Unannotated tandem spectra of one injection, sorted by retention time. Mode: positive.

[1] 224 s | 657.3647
657.366 (100)

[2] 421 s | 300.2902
300.290 (100),
104.070 (15)

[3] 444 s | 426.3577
426.359 (17),
309.268 (4),
308.265 (23),
307.263 (100),
133.101 (4),
109.100 (7),
95.086 (8)

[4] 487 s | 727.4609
727.459 (100)

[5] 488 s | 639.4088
639.408 (100),
133.085 (3)

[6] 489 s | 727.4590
727.458 (100)

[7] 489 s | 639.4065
639.407 (100),
553.299 (3)

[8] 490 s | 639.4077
639.408 (100),
553.300 (2)

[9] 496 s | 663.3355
663.335 (100),
544.392 (2),
543.386 (7),
177.111 (2)

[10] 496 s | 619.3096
619.308 (100),
617.398 (4),
500.364 (5),
499.364 (15),
319.227 (6),
133.085 (4)

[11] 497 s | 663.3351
663.334 (100),
543.385 (5)

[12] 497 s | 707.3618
707.360 (100),
607.445 (3),
587.403 (3),
133.088 (3)

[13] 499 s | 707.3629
707.362 (100),
607.426 (5),
133.083 (7)

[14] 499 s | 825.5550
825.552 (100)

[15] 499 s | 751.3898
751.388 (100),
650.445 (5)

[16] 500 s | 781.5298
781.530 (100),
431.389 (3),
311.295 (2),
184.071 (2)

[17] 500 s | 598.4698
598.469 (34),
596.382 (19),
595.385 (18),
310.282 (19),
309.280 (89),
216.132 (13),
215.129 (100),
125.095 (7)

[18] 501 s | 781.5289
781.528 (100),
184.075 (4)

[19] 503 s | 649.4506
649.450 (100)

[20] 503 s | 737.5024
737.501 (100),
184.074 (4)

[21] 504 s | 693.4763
693.474 (100),
177.111 (2)

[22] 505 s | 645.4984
627.467 (19),
301.271 (27),
257.246 (21),
221.137 (17),
213.222 (25),
178.118 (13),
177.114 (66),
169.198 (15),
134.092 (12),
133.087 (100)

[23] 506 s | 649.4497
649.448 (100),
133.088 (2)

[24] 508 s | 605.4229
605.423 (100)

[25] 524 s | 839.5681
839.571 (100)

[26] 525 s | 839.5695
839.569 (100)

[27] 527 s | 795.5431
795.543 (100),
178.121 (2)

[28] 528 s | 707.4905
707.491 (100)

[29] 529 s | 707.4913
707.489 (100),
177.114 (1)

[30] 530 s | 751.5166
751.516 (100),
750.571 (2)

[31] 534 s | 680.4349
680.432 (100),
678.362 (3),
677.445 (3),
677.354 (5),
377.215 (2),
375.201 (4),
333.195 (3),
221.136 (3),
177.110 (4),
144.077 (5),
133.086 (6)

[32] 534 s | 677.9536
675.459 (29),
377.210 (53),
333.186 (42),
221.140 (67),
210.112 (48),
188.106 (43),
177.112 (73),
166.091 (74),
144.077 (100),
133.087 (42),
117.094 (38)

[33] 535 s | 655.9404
575.408 (21),
427.298 (18),
421.235 (15),
419.220 (15),
377.214 (43),
375.204 (18),
333.189 (35),
331.173 (19),
210.117 (16),
188.103 (27),
177.113 (52),
166.091 (52),
144.077 (46),
133.087 (100)

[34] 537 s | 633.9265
427.298 (12),
377.215 (27),
333.185 (20),
331.172 (18),
289.160 (21),
265.165 (13),
221.137 (12),
210.117 (13),
199.097 (13),
188.102 (15),
177.112 (59),
175.097 (12),
166.092 (21),
144.076 (80),
133.086 (100),
102.066 (19)

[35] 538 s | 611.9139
569.304 (16),
457.315 (19),
421.243 (23),
419.220 (23),
378.215 (21),
377.214 (45),
334.189 (20),
333.192 (47),
289.161 (17),
286.209 (15),
221.138 (25),
197.222 (20),
188.104 (45),
177.110 (99),
166.090 (50),
155.101 (22),
144.077 (59),
133.086 (100),
124.082 (19)

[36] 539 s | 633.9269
377.216 (68),
333.193 (59),
289.163 (54),
221.141 (44),
177.113 (84),
166.090 (52),
133.087 (100)

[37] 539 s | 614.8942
614.893 (100),
612.437 (2),
377.214 (4),
334.193 (2),
333.187 (4),
311.298 (2),
289.162 (3),
229.141 (2),
221.142 (3),
177.111 (4),
166.092 (2),
144.075 (2),
133.085 (3),
102.067 (2)

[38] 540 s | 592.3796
592.378 (100),
589.870 (1),
589.365 (1),
551.299 (1),
463.252 (1),
457.322 (1),
419.224 (2),
378.217 (1),
377.214 (2),
334.188 (1),
333.188 (4),
221.136 (1),
188.102 (1),
177.113 (5),
166.089 (4),
146.093 (1),
144.077 (3),
133.087 (5)

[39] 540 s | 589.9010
569.325 (19),
463.251 (13),
421.238 (26),
419.219 (20),
385.253 (18),
377.215 (42),
375.204 (16),
333.187 (40),
290.162 (16),
289.162 (56),
221.140 (25),
199.095 (14),
188.102 (32),
177.112 (100),
166.090 (71),
144.077 (68),
133.087 (83),
102.068 (18)

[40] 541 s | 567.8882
525.287 (22),
463.247 (21),
427.300 (18),
421.242 (22),
413.288 (17),
377.216 (54),
375.196 (16),
371.237 (15),
334.190 (15),
333.189 (65),
289.164 (33),
221.137 (16),
210.116 (22),
188.103 (31),
177.114 (92),
166.090 (50),
155.103 (16),
144.077 (100),
134.091 (15),
133.087 (91)

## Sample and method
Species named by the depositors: Homo sapiens
MS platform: maXis
Preparation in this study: Dust extracts analysed by reversed-phase LC on a Bruker maXis QTOF, positive mode data-dependent MS/MS, m/z 50-2000, 16 min gradient.
Health: no asthma
Material: child mattress dust
Dataset: Mattress Dust
